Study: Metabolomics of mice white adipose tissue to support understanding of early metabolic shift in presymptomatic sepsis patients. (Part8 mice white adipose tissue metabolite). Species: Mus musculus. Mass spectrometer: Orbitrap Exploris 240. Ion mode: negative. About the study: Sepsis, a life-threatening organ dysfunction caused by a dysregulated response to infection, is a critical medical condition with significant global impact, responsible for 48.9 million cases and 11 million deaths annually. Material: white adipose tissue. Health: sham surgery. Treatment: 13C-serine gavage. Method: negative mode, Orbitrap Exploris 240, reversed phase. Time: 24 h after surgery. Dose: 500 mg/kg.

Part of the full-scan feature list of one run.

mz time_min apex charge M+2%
283.939 1.33 4.4e4 - -
247.962 1.33 4.2e4 - -
232.764 1.33 3.8e4 - -
311.884 1.34 1.8e5 - -
213.873 1.34 1.2e5 - -
143.884 1.34 1.0e5 - -
228.846 1.34 9.7e4 - -
265.851 1.34 8.8e4 - -
344.947 1.34 6.9e4 - -
283.856 1.34 6.2e4 - -
380.924 1.34 5.6e4 - -
148.879 1.34 5.2e4 - -
100.934 1.36 1.6e5 - -
142.876 1.36 3.5e4 - -
360.942 1.36 3.1e4 - -
168.836 1.37 1.5e5 - -
172.830 1.37 1.3e5 - -
102.934 1.37 7.8e4 - -
227.931 1.37 7.1e4 - -
97.004 1.37 5.6e4 - -
149.918 1.37 3.4e4 - -
110.985 1.37 3.2e4 - -
121.923 1.37 3.2e4 - -
256.059 1.38 1.5e5 1 32
235.962 1.38 1.2e5 - -
161.004 1.38 1.1e5 - -
114.031 1.38 9.1e4 - -
207.009 1.38 8.5e4 - -
335.887 1.38 7.3e4 - -
152.002 1.38 6.1e4 - -
190.077 1.38 6.0e4 - -
118.993 1.38 5.1e4 - -
173.962 1.38 4.9e4 - -
254.935 1.38 4.4e4 - -
272.054 1.38 3.6e4 - -
481.818 1.38 3.2e4 - -
471.789 1.38 3.1e4 - -
300.040 1.39 1.9e5 - -
339.838 1.39 1.3e5 1 34
166.029 1.39 8.9e4 - -
349.868 1.39 7.1e4 - -
264.925 1.39 3.1e4 - -
136.910 1.40 1.8e5 - -
146.082 1.40 1.4e5 - -
138.907 1.40 6.6e4 - -
92.920 1.40 5.8e4 - -
246.955 1.40 5.2e4 - -
315.085 1.40 4.6e4 - -
130.875 1.40 4.1e4 - -
360.082 1.40 4.0e4 - -
228.960 1.40 3.3e4 - -
238.858 1.41 7.1e4 - -
138.860 1.41 5.2e4 - -
240.855 1.41 4.9e4 - -
91.004 1.42 5.7e4 - -
254.976 1.42 4.8e4 - -
237.924 1.42 3.9e4 - -
253.843 1.43 8.8e4 - -
255.840 1.43 8.4e4 - -
343.995 1.43 7.3e4 - -
201.802 1.43 5.8e4 - -
75.009 1.43 5.2e4 - -
347.911 1.43 4.7e4 - -
229.892 1.43 3.6e4 - -
187.873 1.45 1.6e5 - -
165.844 1.45 1.6e5 - -
123.878 1.45 1.0e5 - -
179.842 1.45 8.2e4 - -
143.884 1.45 8.2e4 - -
177.845 1.45 7.5e4 - -
203.844 1.45 5.3e4 - -
283.856 1.45 4.9e4 - -
213.889 1.45 4.9e4 - -
157.863 1.45 4.2e4 - -
211.831 1.45 3.8e4 - -
285.853 1.45 3.6e4 - -
273.827 1.45 3.6e4 - -
181.838 1.45 3.6e4 - -
193.815 1.45 3.6e4 - -
275.824 1.45 3.5e4 - -
287.052 1.45 3.4e4 - -
189.870 1.46 1.4e5 - -
160.061 1.47 1.5e5 - -
256.059 1.47 7.8e4 - -
334.076 1.47 6.7e4 - -
308.971 1.47 5.7e4 - -
145.881 1.47 5.2e4 - -
382.921 1.47 4.0e4 - -
344.947 1.48 1.2e5 - -
259.986 1.48 8.8e4 - -
346.944 1.48 6.8e4 - -
354.976 1.48 4.4e4 - -
380.924 1.48 4.0e4 - -
319.000 1.48 3.5e4 - -
213.873 1.49 9.9e4 1 -
257.879 1.49 4.7e4 - -
267.908 1.49 4.2e4 - -
232.764 1.49 3.6e4 - -
259.876 1.49 3.6e4 - -
273.910 1.50 1.5e5 - -
153.900 1.50 3.5e4 - -
185.845 1.53 1.9e5 - -
148.879 1.53 1.7e5 - -
230.843 1.53 1.6e5 - -
159.869 1.53 1.4e5 - -
180.879 1.53 1.2e5 - -
210.879 1.53 1.2e5 - -
218.817 1.53 1.1e5 - -
220.814 1.53 9.6e4 - -
193.877 1.53 9.3e4 - -
149.887 1.53 8.5e4 - -
240.872 1.53 8.3e4 - -
220.909 1.53 6.9e4 - -
150.876 1.53 5.8e4 - -
200.851 1.53 5.5e4 - -
184.856 1.53 5.5e4 - -
212.876 1.53 4.2e4 - -
242.852 1.53 4.0e4 - -
210.867 1.53 3.9e4 - -
278.829 1.53 3.6e4 - -
222.811 1.53 3.6e4 - -
203.906 1.53 3.4e4 - -
186.853 1.53 3.4e4 - -
195.874 1.53 3.3e4 - -
248.904 1.54 1.2e5 - -
158.908 1.54 6.4e4 - -
323.903 1.54 6.0e4 - -
325.900 1.54 6.0e4 - -
209.067 1.54 3.1e4 - -
129.936 1.55 1.9e5 - -
233.930 1.55 1.7e5 - -
307.984 1.55 1.7e5 - -
100.934 1.55 1.6e5 - -
101.941 1.55 1.5e5 - -
143.935 1.55 1.3e5 - -
162.893 1.55 1.1e5 - -
154.947 1.55 1.0e5 - -
188.941 1.55 1.0e5 1 -
229.987 1.55 8.0e4 - -
274.985 1.55 7.5e4 - -
160.893 1.55 6.1e4 - -
159.894 1.55 5.7e4 - -
156.895 1.55 5.1e4 - -
185.947 1.55 5.1e4 - -
85.947 1.55 4.9e4 - -
200.933 1.55 4.6e4 - -
161.894 1.55 4.4e4 - -
254.927 1.55 4.3e4 - -
277.936 1.55 4.1e4 - -
190.888 1.55 4.1e4 - -
199.936 1.55 3.8e4 - -
205.936 1.55 3.8e4 - -
186.934 1.55 3.3e4 - -
189.940 1.55 3.3e4 - -
188.888 1.55 3.3e4 - -
117.936 1.55 3.1e4 - -
111.009 1.56 1.8e5 - -
232.931 1.56 1.2e5 - -
162.983 1.56 7.8e4 - -
87.009 1.56 7.2e4 - -
229.937 1.56 6.8e4 - -
307.903 1.56 6.4e4 - -
85.029 1.56 6.2e4 - -
196.941 1.56 5.9e4 - -
175.942 1.56 4.9e4 - -
219.015 1.56 4.7e4 - -
143.952 1.56 4.6e4 - -
317.931 1.56 4.5e4 - -
237.025 1.56 4.0e4 - -
250.003 1.56 3.7e4 - -
164.895 1.56 3.3e4 - -
191.020 1.57 1.9e5 - -
129.019 1.57 1.8e5 - -
287.002 1.57 1.8e5 - -
335.942 1.57 1.3e5 1 -
142.999 1.57 1.2e5 - -
347.025 1.57 9.6e4 - -
71.014 1.57 9.6e4 - -
208.986 1.57 8.4e4 - -
435.958 1.57 7.5e4 - -
297.874 1.57 6.6e4 - -
338.891 1.57 6.5e4 - -
306.989 1.57 6.4e4 - -
229.048 1.57 6.0e4 - -
178.885 1.57 6.0e4 - -
435.867 1.57 5.6e4 - -
313.889 1.57 4.8e4 - -
214.861 1.57 3.8e4 - -
188.913 1.57 3.4e4 - -
262.905 1.57 3.2e4 - -
351.861 1.58 9.3e4 - -
319.878 1.58 8.7e4 - -
353.858 1.58 8.6e4 - -
272.934 1.58 4.3e4 - -
221.902 1.60 4.5e4 - -
115.004 1.60 3.4e4 - -
255.822 1.62 1.5e5 - -
207.051 1.63 8.9e4 - -
331.916 1.63 4.5e4 - -
251.949 1.67 4.2e4 - -
123.878 1.70 1.2e5 - -
129.867 1.72 1.7e5 - -
163.941 1.72 1.6e5 - -
189.870 1.72 1.5e5 - -
144.923 1.72 1.4e5 - -
213.873 1.72 1.3e5 - -
223.902 1.72 1.2e5 - -
165.844 1.72 1.1e5 - -
173.926 1.72 1.1e5 - -
119.907 1.72 1.0e5 - -
293.885 1.72 9.4e4 - -
283.856 1.72 8.5e4 - -
85.947 1.72 7.7e4 - -
265.890 1.72 7.2e4 - -
145.881 1.72 7.0e4 - -
210.879 1.72 6.6e4 - -
285.853 1.72 5.3e4 - -
177.845 1.72 5.3e4 - -
134.895 1.72 5.3e4 - -
203.844 1.72 5.3e4 - -
179.842 1.72 5.2e4 - -
163.897 1.72 5.0e4 - -
101.934 1.72 5.0e4 - -
115.921 1.72 4.0e4 - -
159.860 1.72 3.9e4 - -
99.926 1.72 3.7e4 - -
173.876 1.72 3.3e4 - -
255.861 1.72 3.2e4 - -
121.904 1.72 3.2e4 - -
257.857 1.72 3.1e4 - -
143.884 1.73 8.8e4 - -
169.907 1.73 5.6e4 - -
195.907 1.73 3.2e4 - -
155.910 1.74 4.3e4 - -
252.916 1.75 5.7e4 - -
141.912 1.75 4.8e4 - -
500.785 1.75 3.5e4 - -
199.899 1.76 1.7e5 - -
656.715 1.76 8.2e4 1 -
461.795 1.76 4.3e4 - -
455.787 1.76 3.2e4 - -
123.902 1.78 1.5e5 - -
153.912 1.78 1.4e5 - -
179.936 1.78 1.1e5 - -
133.907 1.78 9.6e4 - -
91.912 1.78 7.6e4 - -
352.853 1.78 6.6e4 - -
171.879 1.78 5.9e4 - -
463.794 1.78 5.9e4 1 -
303.913 1.78 5.8e4 - -
242.887 1.78 5.5e4 - -
275.919 1.78 5.4e4 - -
125.899 1.78 5.0e4 - -
157.863 1.78 5.0e4 - -
315.864 1.78 4.6e4 - -
126.874 1.78 4.3e4 - -
103.920 1.78 4.2e4 - -
498.785 1.78 4.1e4 - -
309.856 1.78 4.0e4 - -
136.902 1.78 3.8e4 - -
455.758 1.78 3.3e4 - -
295.882 1.78 3.2e4 - -
227.115 1.80 5.5e4 - -
263.866 1.80 3.3e4 - -
322.045 1.81 1.0e5 - -
182.897 1.81 5.7e4 - -
128.878 1.82 1.1e5 - -
134.988 1.82 9.3e4 - -
183.848 1.82 7.7e4 - -
262.002 1.82 7.5e4 - -
334.838 1.82 5.6e4 - -
250.965 1.82 5.6e4 - -
189.858 1.82 4.9e4 - -
328.982 1.82 4.8e4 - -
240.937 1.82 4.8e4 - -
339.838 1.82 4.6e4 - -
153.900 1.82 4.2e4 - -
419.933 1.82 3.6e4 - -
217.004 1.82 3.6e4 - -
582.866 1.82 3.6e4 - -
92.920 1.82 3.2e4 - -
260.994 1.84 1.6e5 - -
511.793 1.84 1.0e5 - -
256.955 1.84 9.4e4 - -
187.861 1.84 8.4e4 - -
344.866 1.84 7.6e4 1 -
185.845 1.84 6.0e4 - -
238.858 1.84 4.8e4 - -
197.890 1.84 4.2e4 - -
207.976 1.84 4.0e4 - -
270.010 1.84 4.0e4 - -
248.887 1.84 3.7e4 - -
210.884 1.84 3.5e4 - -
180.900 1.85 1.7e5 - -
98.907 1.85 4.1e4 - -
212.882 1.86 3.6e4 - -
307.856 1.88 1.4e5 - -
239.903 1.88 1.2e5 - -
257.914 1.88 7.3e4 - -
328.828 1.88 3.1e4 - -
323.029 1.89 4.6e4 - -
265.929 1.89 4.1e4 - -
255.900 1.89 3.4e4 - -
275.880 1.91 5.0e4 - -
336.859 1.93 1.6e5 1 -
231.871 1.93 8.6e4 - -
316.801 1.93 3.3e4 - -
297.827 1.93 3.1e4 - -
482.790 1.93 3.1e4 - -
326.830 1.94 7.9e4 - -
453.786 1.94 5.4e4 - -
246.965 1.94 3.3e4 - -
185.884 1.94 3.3e4 - -
210.950 1.95 3.5e4 - -
327.966 1.96 7.1e4 - -
337.994 1.96 3.1e4 - -
317.937 1.97 1.7e5 - -
119.908 1.97 1.1e5 - -
85.947 1.97 8.5e4 - -
319.933 1.97 8.3e4 - -
163.897 1.97 4.8e4 - -
101.934 1.97 4.5e4 - -
121.905 1.97 3.4e4 - -
215.905 1.97 3.4e4 - -
130.936 1.97 3.2e4 - -
211.918 2.01 4.4e4 - -
320.886 2.01 3.4e4 - -
496.790 2.02 4.6e4 - -
465.787 2.03 8.0e4 1 -
494.790 2.03 5.8e4 - -
221.947 2.03 4.4e4 - -
308.864 2.03 3.3e4 - -
285.909 2.03 3.2e4 - -
338.859 2.05 5.7e4 - -
187.072 2.06 5.4e4 - -
369.849 2.07 4.8e4 - -
334.880 2.08 7.3e4 - -
273.901 2.08 4.9e4 - -
346.880 2.10 1.8e5 - -
178.920 2.10 1.6e5 - -
187.978 2.10 1.5e5 - -
229.952 2.10 1.3e5 - -
262.909 2.10 1.1e5 - -
229.972 2.10 1.1e5 - -
188.949 2.10 1.1e5 - -
99.926 2.10 1.0e5 - -
420.916 2.10 9.9e4 - -
268.978 2.10 9.6e4 - -
169.899 2.10 9.1e4 - -
377.898 2.10 7.9e4 - -
232.976 2.10 7.8e4 - -
203.014 2.10 7.5e4 - -
260.909 2.10 7.4e4 - -
144.959 2.10 7.3e4 - -
259.910 2.10 7.0e4 - -
332.900 2.10 6.6e4 - -
256.911 2.10 6.6e4 - -
392.886 2.10 5.8e4 - -
115.021 2.10 5.0e4 - -
267.944 2.10 4.9e4 - -
88.040 2.10 4.5e4 - -
535.830 2.10 4.5e4 - -
264.912 2.10 4.5e4 - -
180.917 2.10 4.4e4 - -
196.957 2.10 4.2e4 - -
234.976 2.10 4.1e4 - -
367.869 2.10 4.0e4 - -
258.909 2.10 4.0e4 - -
273.989 2.10 3.9e4 - -
322.872 2.10 3.5e4 - -
143.952 2.10 3.3e4 - -
227.937 2.11 1.9e5 - -
233.947 2.11 1.2e5 - -
225.957 2.11 1.1e5 - -
183.947 2.11 7.5e4 - -
179.928 2.11 7.0e4 - -
89.028 2.11 6.2e4 - -
169.952 2.11 5.7e4 - -
410.887 2.11 5.7e4 - -
225.915 2.11 5.2e4 - -
185.963 2.11 5.0e4 - -
261.910 2.11 4.6e4 - -
200.950 2.11 4.3e4 - -
379.898 2.11 4.2e4 - -
217.883 2.11 3.8e4 - -
223.918 2.12 1.6e5 - -
172.947 2.12 1.1e5 - -
127.957 2.12 8.0e4 - -
189.957 2.12 5.2e4 - -
115.921 2.12 4.2e4 - -
175.942 2.12 3.7e4 - -
422.896 2.13 5.8e4 - -
412.867 2.13 3.8e4 - -
537.809 2.13 3.7e4 - -
204.993 2.13 3.2e4 - -
379.877 2.15 7.9e4 - -
369.848 2.15 5.8e4 - -
136.863 2.18 1.4e5 - -
133.907 2.21 7.6e4 - -
197.808 2.22 1.5e5 - -
